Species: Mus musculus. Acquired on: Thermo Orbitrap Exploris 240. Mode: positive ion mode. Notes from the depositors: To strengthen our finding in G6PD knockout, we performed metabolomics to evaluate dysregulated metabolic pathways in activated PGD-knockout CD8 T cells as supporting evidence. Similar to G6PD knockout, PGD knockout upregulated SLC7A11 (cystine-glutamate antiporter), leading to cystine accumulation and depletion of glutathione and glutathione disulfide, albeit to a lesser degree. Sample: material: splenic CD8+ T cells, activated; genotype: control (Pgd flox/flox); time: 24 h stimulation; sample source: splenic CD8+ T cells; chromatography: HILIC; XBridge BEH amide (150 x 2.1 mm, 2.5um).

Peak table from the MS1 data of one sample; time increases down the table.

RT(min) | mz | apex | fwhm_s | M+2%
11.23 | 183.086 | 6.7e4 | 16 | -
11.25 | 151.096 | 5.1e5 | 11 | -
11.25 | 205.075 | 6.3e4 | 10 | -
11.25 | 386.146 | 5.7e4 | 16 | -
11.25 | 279.038 | 3.5e4 | 35 | -
11.27 | 187.107 | 1.8e5 | 10 | -
11.27 | 290.075 | 7.4e4 | 17 | -
11.27 | 291.079 | 4.3e4 | 18 | -
11.27 | 175.126 | 3.5e4 | 18 | -
11.30 | 180.086 | 2.0e5 | 23 | -
11.30 | 203.056 | 5.4e4 | 7 | -
11.30 | 274.092 | 3.6e4 | 9 | -
11.34 | 174.123 | 6.4e5 | 16 | -
11.34 | 158.092 | 1.6e5 | 17 | -
11.36 | 144.982 | 5.7e5 | 10 | -
11.39 | 146.980 | 2.4e5 | 8 | -
11.39 | 392.105 | 3.9e4 | 33 | -
11.39 | 203.042 | 3.7e4 | 18 | -
11.46 | 391.101 | 4.0e5 | 32 | -
11.46 | 393.108 | 2.0e5 | 32 | 12
11.46 | 390.105 | 9.4e4 | 31 | -
11.53 | 248.149 | 1.9e5 | 19 | -
11.53 | 263.073 | 6.5e4 | 42 | -
11.53 | 407.075 | 4.8e4 | 33 | -
11.53 | 192.575 | 4.4e4 | 10 | -
11.55 | 219.019 | 2.9e5 | 27 | 35
11.55 | 160.034 | 2.1e5 | 7 | -
11.55 | 237.005 | 1.1e5 | 17 | -
11.55 | 413.083 | 3.9e4 | 11 | -
11.62 | 323.077 | 4.3e5 | 11 | 23
11.62 | 339.050 | 6.0e4 | 9 | -
11.62 | 305.066 | 3.6e4 | 9 | -
11.62 | 277.089 | 3.4e4 | 12 | -
11.65 | 199.044 | 5.8e5 | 6 | -
11.65 | 175.017 | 4.6e4 | 13 | -
11.65 | 385.003 | 4.3e4 | 11 | -
11.68 | 160.035 | 3.9e5 | 14 | -
11.68 | 177.062 | 3.4e5 | 9 | -
11.68 | 221.026 | 2.9e5 | 9 | -
11.68 | 358.071 | 6.4e4 | 9 | -
11.68 | 134.056 | 5.0e4 | 9 | -
11.71 | 154.026 | 1.3e5 | 10 | -
11.71 | 297.080 | 1.2e5 | 15 | -
11.74 | 202.069 | 1.7e5 | 12 | -
11.77 | 190.064 | 6.0e4 | 13 | -
11.77 | 395.195 | 3.5e4 | 23 | -
11.80 | 200.027 | 8.4e4 | 13 | -
11.80 | 164.006 | 3.8e4 | 26 | -
11.86 | 146.980 | 3.2e5 | 30 | -
11.86 | 157.096 | 3.8e4 | 20 | -
11.89 | 122.096 | 2.7e5 | 11 | -
11.89 | 128.071 | 2.3e5 | 15 | -
11.93 | 128.953 | 3.2e5 | 13 | -
11.93 | 134.117 | 1.8e5 | 11 | -
11.93 | 304.060 | 1.3e5 | 12 | -
11.93 | 326.041 | 5.5e4 | 12 | -
12.02 | 217.105 | 3.8e5 | 65 | -
12.02 | 173.078 | 1.9e5 | 76 | -
12.13 | 245.106 | 5.7e4 | 13 | -
12.13 | 194.117 | 4.5e4 | 37 | -
12.16 | 128.953 | 4.0e5 | 15 | -
12.16 | 234.918 | 7.2e4 | 27 | -
12.16 | 130.086 | 6.8e4 | 17 | -
12.16 | 242.972 | 5.6e4 | 31 | -
12.16 | 149.013 | 4.2e4 | 31 | -
12.20 | 186.008 | 9.4e4 | 65 | -
12.20 | 168.946 | 8.3e4 | 31 | -
12.20 | 141.138 | 6.4e4 | 78 | -
12.24 | 146.980 | 4.1e5 | 37 | -
12.27 | 139.123 | 4.5e5 | 38 | -
12.31 | 206.138 | 5.1e4 | 13 | -
12.31 | 190.070 | 4.2e4 | 10 | -
12.34 | 193.983 | 5.4e4 | 8 | -
12.34 | 143.081 | 5.4e4 | 17 | -
12.34 | 332.095 | 3.9e4 | 16 | -
12.41 | 132.066 | 4.6e5 | 6 | -
12.41 | 184.979 | 5.8e4 | 11 | -
12.44 | 132.102 | 6.5e5 | 20 | -
12.44 | 153.991 | 3.0e5 | 10 | -
12.44 | 185.165 | 2.0e5 | 74 | -
12.44 | 327.201 | 1.4e5 | 76 | -
12.44 | 284.992 | 1.3e5 | 12 | -
12.44 | 149.023 | 6.4e4 | 75 | -
12.44 | 315.981 | 5.3e4 | 12 | -
12.44 | 301.942 | 4.6e4 | 14 | -
12.44 | 140.126 | 3.8e4 | 29 | -
12.47 | 162.998 | 1.5e5 | 10 | -
12.47 | 293.999 | 9.5e4 | 10 | -
12.47 | 303.006 | 3.7e4 | 9 | -
12.50 | 297.057 | 2.3e5 | 22 | -
12.50 | 122.081 | 1.7e5 | 46 | -
12.50 | 263.010 | 1.0e5 | 14 | -
12.50 | 319.039 | 6.4e4 | 19 | -
12.52 | 281.048 | 1.3e5 | 21 | -
12.52 | 146.081 | 7.4e4 | 32 | -
12.52 | 189.123 | 7.0e4 | 19 | -
12.52 | 316.038 | 3.7e4 | 11 | -
12.55 | 154.047 | 5.4e5 | 8 | -
12.55 | 242.077 | 3.4e5 | 9 | -
12.55 | 132.098 | 7.6e4 | 9 | -
